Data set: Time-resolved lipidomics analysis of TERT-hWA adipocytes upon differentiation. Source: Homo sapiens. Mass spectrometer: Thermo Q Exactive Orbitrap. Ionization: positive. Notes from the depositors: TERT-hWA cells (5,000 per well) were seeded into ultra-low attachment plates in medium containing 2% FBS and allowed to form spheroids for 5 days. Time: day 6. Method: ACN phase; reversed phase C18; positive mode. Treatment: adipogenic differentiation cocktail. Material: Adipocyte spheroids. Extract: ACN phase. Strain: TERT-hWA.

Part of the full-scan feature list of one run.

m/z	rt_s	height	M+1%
834.600	660	1.2e5	48
327.382	663	3.7e4	-
288.922	666	4.0e4	-
306.191	668	5.2e4	-
513.372	668	4.9e4	-
281.165	668	4.3e4	-
309.284	668	4.1e4	-
271.227	668	3.8e4	-
344.035	668	3.6e4	-
1072.310	671	8.5e4	-
798.600	671	6.3e4	-
420.260	671	4.6e4	-
316.248	671	4.4e4	-
838.630	671	4.1e4	-
373.070	671	3.7e4	-
518.515	674	7.3e4	-
494.830	674	7.1e4	-
576.557	674	5.1e4	-
284.186	674	4.9e4	-
336.238	674	3.9e4	-
330.264	674	3.8e4	-
422.385	674	3.7e4	-
627.218	674	3.5e4	-
560.472	676	1.1e5	-
876.570	676	1.0e5	47
283.115	676	3.6e4	-
918.544	679	5.1e4	-
760.642	679	5.0e4	-
360.238	679	3.7e4	-
392.374	679	3.4e4	-
766.536	682	8.5e4	-
798.540	682	4.3e4	-
360.311	682	4.2e4	-
760.529	684	7.0e4	-
586.453	684	3.3e4	-
740.522	687	1.1e5	48
762.502	687	5.4e4	-
739.548	687	5.1e4	-
832.584	687	5.0e4	-
320.243	687	4.0e4	-
283.190	687	3.9e4	-
406.244	687	3.6e4	-
790.533	690	8.4e4	-
824.537	690	5.0e4	-
688.523	690	4.2e4	-
794.569	692	7.1e4	-
692.523	692	5.4e4	-
406.330	692	4.4e4	-
295.116	692	4.4e4	-
265.143	692	3.9e4	-
778.573	695	4.5e4	-
751.561	695	4.3e4	-
408.311	695	3.9e4	-
276.879	695	3.8e4	-
738.624	698	7.6e4	-
390.249	698	3.9e4	-
384.348	698	3.6e4	-
348.238	698	3.6e4	-
343.173	698	3.5e4	-
375.067	698	3.5e4	-
316.175	698	3.4e4	-
409.234	700	3.5e4	-
399.250	700	3.5e4	-
373.070	703	3.2e4	-
776.560	706	7.6e4	-
748.586	708	1.1e5	49
838.633	711	5.6e4	-
635.880	711	3.2e4	-
596.610	714	8.5e4	-
949.795	714	8.0e4	-
311.184	714	4.0e4	-
332.999	714	3.9e4	-
480.354	714	3.4e4	-
562.818	716	6.6e4	-
787.841	716	3.8e4	-
582.863	716	3.6e4	-
312.253	719	4.2e4	-
329.230	719	3.9e4	-
366.264	719	3.8e4	-
257.100	719	3.6e4	-
302.233	719	3.5e4	-
532.531	722	6.9e4	-
830.808	722	3.9e4	-
297.169	722	3.7e4	-
800.617	724	1.1e5	54
728.559	724	8.9e4	-
406.329	724	4.2e4	-
766.576	724	3.7e4	-
770.606	727	5.0e4	-
294.264	727	3.6e4	-
415.186	730	4.8e4	-
774.544	732	8.9e4	-
778.575	732	8.2e4	-
474.489	732	6.4e4	-
724.490	735	1.1e5	-
342.301	735	4.3e4	-
309.284	735	3.9e4	-
717.387	738	7.6e4	-
641.513	740	1.2e5	-
636.557	740	9.2e4	-
541.451	740	3.7e4	-
265.142	740	3.7e4	-
718.575	743	1.1e5	49
409.234	743	3.5e4	-
332.006	746	3.9e4	-
330.170	746	3.7e4	-
1032.774	746	3.7e4	-
381.341	746	3.5e4	-
406.244	746	3.5e4	-
772.622	748	4.6e4	-
399.309	751	3.8e4	-
444.287	751	3.7e4	-
770.570	754	5.6e4	-
283.116	754	4.7e4	-
367.173	754	4.3e4	-
402.825	754	4.1e4	-
495.834	754	3.6e4	-
255.121	754	3.3e4	-
302.233	754	3.3e4	-
820.779	756	3.6e4	-
796.621	756	3.5e4	-
316.212	759	5.7e4	-
316.175	759	3.9e4	-
293.136	759	3.6e4	-
551.552	762	6.1e4	-
277.142	762	4.1e4	-
397.184	762	3.3e4	-
360.311	764	4.0e4	-
271.227	764	3.5e4	-
346.032	767	3.4e4	-
407.283	767	3.4e4	-
610.541	770	8.2e4	-
840.648	770	3.9e4	-
720.591	773	1.0e5	49
350.218	773	5.9e4	-
754.577	773	5.1e4	-
803.544	773	4.1e4	-
335.175	773	4.0e4	-
375.067	773	3.3e4	-
768.553	775	6.3e4	-
635.880	775	4.2e4	-
326.254	775	4.0e4	-
320.243	775	3.9e4	-
279.180	775	3.4e4	-
383.169	775	3.3e4	-
488.504	778	6.6e4	-
283.190	778	4.0e4	-
252.181	781	4.1e4	-
811.606	783	5.1e4	-
590.552	786	8.1e4	-
548.470	786	7.7e4	-
293.210	786	4.1e4	-
276.181	786	3.9e4	-
419.352	789	1.2e5	-
763.605	789	8.5e4	-
492.442	789	5.8e4	-
759.639	789	5.4e4	-
630.805	789	5.1e4	-
780.592	789	4.7e4	-
260.194	789	4.5e4	-
366.264	789	3.8e4	-
283.175	789	3.3e4	-
943.737	791	1.1e5	63
785.654	791	7.9e4	-
708.820	791	5.0e4	-
776.806	791	4.7e4	-
316.248	791	4.1e4	-
693.837	791	3.4e4	-
787.254	794	6.1e4	-
384.347	794	3.9e4	-
297.169	794	3.9e4	-
820.779	797	5.0e4	-
352.233	797	5.0e4	-
399.250	797	4.4e4	-
322.295	797	3.9e4	-
479.395	797	3.8e4	-
480.159	797	3.7e4	-
388.255	800	4.9e4	-
305.245	802	3.9e4	-
307.304	802	3.8e4	-
624.641	808	6.3e4	-
799.670	808	6.1e4	-
393.288	808	4.3e4	-
652.672	811	1.4e5	50
639.660	811	6.8e4	-
273.139	811	4.7e4	-
327.382	811	4.3e4	-
271.227	811	3.9e4	-
596.610	813	9.9e4	-
830.809	813	5.0e4	-
389.346	813	4.6e4	-
448.351	813	3.3e4	-
612.557	816	9.2e4	-
322.295	816	3.8e4	-
730.575	819	1.1e5	47
462.147	819	6.5e4	-
585.478	819	3.6e4	-
261.131	819	3.2e4	-
285.242	821	3.5e4	-
591.497	824	8.4e4	-
